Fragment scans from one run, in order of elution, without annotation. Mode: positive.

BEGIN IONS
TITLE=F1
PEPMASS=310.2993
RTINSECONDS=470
81.0657 52
96.0876 47
96.9356 58
97.0997 60
114.0895 59
135.1229 60
140.8834 12
185.8764 49
218.8693 62
231.0688 38
251.2758 42
267.1505 51
271.7707 34
275.2746 16
276.2737 46
291.2655 100
293.2879 91
END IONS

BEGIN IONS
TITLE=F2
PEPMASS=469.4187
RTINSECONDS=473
132.9785 3
187.1482 2
201.1640 2
221.1511 3
226.2143 100
227.2116 8
228.2037 4
229.1009 1
235.2063 3
257.2357 2
269.2550 45
269.3105 2
270.2407 27
271.2424 4
287.2676 37
288.2814 7
289.2850 3
404.7735 2
407.3362 2
449.3320 1
451.2357 2
451.4235 17
451.4617 2
452.4236 10
453.1855 2
453.3696 3
466.3817 4
467.3358 2
END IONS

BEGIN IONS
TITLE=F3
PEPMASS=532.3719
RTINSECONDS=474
81.0298 31
99.0807 36
101.0965 13
115.0746 11
117.0885 19
118.0952 22
145.1232 10
157.1221 100
159.1469 15
162.9046 12
175.1275 45
187.0807 13
215.1092 10
215.1655 41
216.1653 19
231.1615 11
233.1773 64
234.1903 13
235.1573 15
273.2038 9
331.2481 16
349.2650 10
351.2300 11
371.2360 15
429.2725 23
512.2993 11
529.4003 59
530.4294 27
END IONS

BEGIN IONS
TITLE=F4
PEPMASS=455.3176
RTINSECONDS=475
175.0702 100
178.9934 67
185.2366 28
310.6856 68
350.8188 43
353.3046 40
359.1846 73
362.8163 45
365.1973 47
400.7494 76
406.3642 61
413.2083 68
421.8470 28
440.3670 28
446.7189 55
452.3049 69
453.3719 63
END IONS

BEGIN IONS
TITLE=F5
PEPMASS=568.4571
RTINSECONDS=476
89.0564 38
133.0836 59
171.1380 23
203.0139 20
226.2167 22
239.2814 21
267.1842 32
277.2191 16
281.2622 20
282.2874 31
293.1755 19
301.8796 15
329.3041 19
331.2054 18
393.3223 28
414.7689 25
442.7669 17
450.2774 22
453.3146 19
467.4219 14
520.3165 18
549.2441 18
551.4406 100
551.5035 27
552.4473 60
565.5760 41
566.3248 27
566.4619 14
END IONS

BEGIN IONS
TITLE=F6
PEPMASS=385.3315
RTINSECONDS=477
95.0885 17
107.0797 23
111.0407 34
147.1161 31
150.9203 15
157.0967 17
161.1311 19
161.1437 20
170.0987 25
175.1505 43
177.1236 60
193.1870 4
215.1826 38
216.1884 29
227.1710 33
255.2054 26
271.1384 20
300.8759 5
303.3015 18
323.2758 6
326.2835 20
338.3273 7
346.0309 22
367.3341 100
383.2865 28
383.3382 16
END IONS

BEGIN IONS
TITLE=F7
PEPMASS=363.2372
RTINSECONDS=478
150.0278 83
251.1274 100
299.9781 65
320.2507 36
END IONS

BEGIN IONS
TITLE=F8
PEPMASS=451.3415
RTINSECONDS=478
121.0993 65
133.1066 30
137.1369 25
156.1792 25
161.1340 43
166.0854 27
173.1322 46
177.1640 97
179.1763 26
187.0540 41
187.1461 100
189.1623 33
201.1624 54
202.1729 54
229.2009 34
235.1669 34
237.1621 21
247.1683 40
253.1948 36
254.0998 22
301.2229 54
311.2971 25
344.7751 20
368.2746 19
370.3039 21
391.3344 99
431.3029 31
449.3232 57
END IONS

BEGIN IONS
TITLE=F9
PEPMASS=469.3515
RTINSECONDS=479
105.0792 38
109.0987 53
121.0969 42
131.0805 32
151.0983 40
161.1354 39
173.1286 35
175.1525 54
176.1576 30
189.0474 32
189.0854 28
189.1628 92
193.1172 38
203.1733 52
207.1768 41
249.1797 66
263.1549 29
264.1817 37
313.2867 37
375.3558 41
391.2955 39
391.3406 40
413.6956 41
428.8121 35
439.3557 32
447.2833 40
451.3597 100
452.3502 63
END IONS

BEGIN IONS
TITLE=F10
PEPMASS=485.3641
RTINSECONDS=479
81.0315 28
161.9261 21
186.9911 19
215.1419 29
233.1712 21
278.8992 22
403.1677 23
413.3331 16
427.3002 22
432.3114 24
467.3366 16
482.3540 21
483.3063 34
483.3668 100
END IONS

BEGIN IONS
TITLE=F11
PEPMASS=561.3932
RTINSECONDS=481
81.0300 13
99.0798 42
101.0960 7
115.0743 10
117.0902 37
157.1216 100
158.1268 4
175.1335 35
177.1173 7
206.1360 11
215.1632 14
233.1731 30
233.2262 4
235.1566 4
273.2053 10
291.2159 16
295.1833 8
309.2239 5
331.2437 7
349.2590 12
353.2356 4
371.2424 7
411.2668 5
429.2817 11
430.2870 5
465.3476 6
487.3326 5
545.3634 4
END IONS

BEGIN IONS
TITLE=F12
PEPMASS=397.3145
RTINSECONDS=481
133.0885 55
201.1340 64
251.0613 42
295.8363 61
296.2917 100
338.9758 13
348.8730 46
372.2044 34
376.8133 57
391.1986 60
395.3081 55
END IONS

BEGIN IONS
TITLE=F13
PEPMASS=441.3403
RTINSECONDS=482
97.9459 15
184.8873 59
197.9758 15
215.1867 67
230.1348 68
252.7236 15
300.3132 14
323.2596 43
357.1165 14
366.6856 44
412.8323 79
420.8429 44
423.3451 100
425.3135 54
439.3075 68
439.8367 22
END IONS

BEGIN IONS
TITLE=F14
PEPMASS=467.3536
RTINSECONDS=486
97.0996 24
109.0997 35
125.0942 11
137.0906 27
137.1299 27
165.1288 20
166.1676 25
167.0902 26
173.1320 15
179.1746 16
188.8919 9
191.1809 19
197.1123 20
199.1437 24
201.1585 17
231.2220 31
241.0727 18
246.2290 30
247.1656 26
253.1986 28
311.2889 30
345.2529 19
374.2478 22
409.3489 100
411.2623 22
423.8012 14
464.3806 14
465.3649 32
END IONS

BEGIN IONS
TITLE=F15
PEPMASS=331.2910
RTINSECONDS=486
99.0639 100
139.0733 69
149.0611 66
184.8918 50
257.2416 64
312.9579 50
END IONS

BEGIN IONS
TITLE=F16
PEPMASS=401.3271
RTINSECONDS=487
80.9444 81
117.9609 56
137.1379 89
149.9911 57
157.1031 70
163.1419 87
167.0541 98
171.1356 38
195.1725 62
242.9831 79
292.7955 69
297.2995 47
299.2582 55
312.2007 18
330.1394 21
356.9578 19
365.3211 50
372.8061 69
383.3244 100
399.0238 76
399.2596 82
399.3053 45
399.3605 48
399.4066 20
END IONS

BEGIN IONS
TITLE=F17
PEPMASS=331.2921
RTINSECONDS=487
149.9965 58
234.8267 98
279.2341 42
284.8086 59
309.0489 22
309.8875 24
313.2886 59
325.2289 59
329.2058 100
END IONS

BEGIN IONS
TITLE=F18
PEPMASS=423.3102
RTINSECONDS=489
283.1286 100
355.2916 78
367.9609 43
381.1201 78
401.2503 81
END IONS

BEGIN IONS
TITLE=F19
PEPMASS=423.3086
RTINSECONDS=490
81.0669 59
179.0013 37
205.1559 63
209.1115 53
255.0791 34
268.0055 10
278.9081 45
308.9784 40
338.8555 58
351.0548 10
355.1870 98
363.2957 37
376.9120 78
377.2188 100
393.0054 17
395.2208 84
397.2242 88
397.2680 65
402.2106 60
421.3078 64
END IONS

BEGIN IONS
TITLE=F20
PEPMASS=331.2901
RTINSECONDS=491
83.0201 85
118.0707 57
162.9128 64
171.0151 75
235.9855 42
244.0552 74
308.8492 67
313.2908 100
END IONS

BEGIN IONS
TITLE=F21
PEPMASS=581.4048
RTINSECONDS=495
87.0748 15
99.0773 31
101.0950 16
115.0746 28
117.0898 75
137.0966 12
157.1212 71
158.1264 13
161.0196 15
175.1313 100
176.1552 17
183.2077 13
215.1685 18
216.1715 12
217.1966 13
233.1754 59
263.1913 9
282.2860 13
291.2154 28
324.2326 12
353.8000 13
368.2638 10
425.3189 12
465.3365 18
482.4304 10
483.3548 24
534.8042 12
579.4366 9
END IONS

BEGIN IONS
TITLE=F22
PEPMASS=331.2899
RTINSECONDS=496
117.0680 83
143.9476 15
147.0814 100
153.1618 59
223.9027 42
254.2885 56
266.1704 16
284.8081 26
294.8542 62
308.8685 20
313.3030 32
314.8872 83
END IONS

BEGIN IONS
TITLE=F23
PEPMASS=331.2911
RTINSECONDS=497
117.0708 48
131.0884 43
136.0866 57
149.0641 53
151.1033 58
162.9053 45
163.9053 68
165.0629 43
180.9187 57
234.0573 13
284.8229 40
285.8163 55
302.8571 33
313.2898 100
314.2894 38
315.0001 28
321.2078 84
329.1997 79
END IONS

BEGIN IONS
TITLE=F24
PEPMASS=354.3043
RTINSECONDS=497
103.0724 5
113.0319 27
144.9900 5
189.1296 19
248.9261 18
254.8775 19
282.0331 23
283.3025 13
313.2844 15
324.9088 23
331.3024 100
335.8187 21
338.6945 5
350.3208 14
END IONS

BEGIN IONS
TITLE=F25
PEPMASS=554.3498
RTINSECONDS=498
103.0786 47
109.0965 32
135.9661 74
178.1168 65
205.1247 69
207.0999 62
239.0967 56
267.9950 74
282.8290 38
285.2888 100
302.8159 65
326.8636 33
371.0887 28
374.0938 59
386.7430 36
402.2171 29
415.8439 57
418.7732 52
424.9511 47
455.2940 43
475.2771 44
476.2853 11
477.6866 56
526.2880 85
538.3591 74
552.4123 62
552.4983 41
552.6353 43
END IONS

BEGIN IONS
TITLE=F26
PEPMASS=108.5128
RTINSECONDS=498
99.5106 11
108.5158 100
END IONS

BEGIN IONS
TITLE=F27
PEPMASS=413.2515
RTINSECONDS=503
170.1583 100
173.1350 48
226.2194 47
243.0779 7
283.9086 62
297.2550 41
353.4172 11
395.3624 53
396.3835 32
411.3568 52
END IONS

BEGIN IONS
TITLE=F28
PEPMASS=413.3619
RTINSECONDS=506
95.0838 29
108.0850 39
151.1463 24
159.1140 40
160.1221 36
164.1147 37
177.1230 44
185.1222 27
191.1383 24
193.1945 27
199.1485 31
215.1804 38
219.1740 19
224.0206 32
226.2149 29
235.2422 17
244.2090 32
245.2259 22
255.2138 30
262.2580 28
308.9128 27
342.9464 28
354.3263 23
371.2049 30
374.7273 24
378.3923 16
395.3638 59
396.3722 100
END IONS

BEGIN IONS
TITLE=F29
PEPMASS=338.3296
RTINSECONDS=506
95.0801 57
97.1074 100
163.1503 47
213.2014 52
233.2262 28
251.9743 13
252.8687 56
301.0034 55
END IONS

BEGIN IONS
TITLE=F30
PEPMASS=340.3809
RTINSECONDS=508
124.0615 100
163.0781 86
198.8539 81
208.9108 89
247.0235 89
321.3202 85
338.3412 56
END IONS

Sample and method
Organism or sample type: Homo sapiens
MS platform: maXis
Clinical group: healthy
Extract: ethanol-water 1:1
Method: C18 reverse phase, ESI positive, maXis
Material: facial skin swab
Data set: Shiseido skin samples
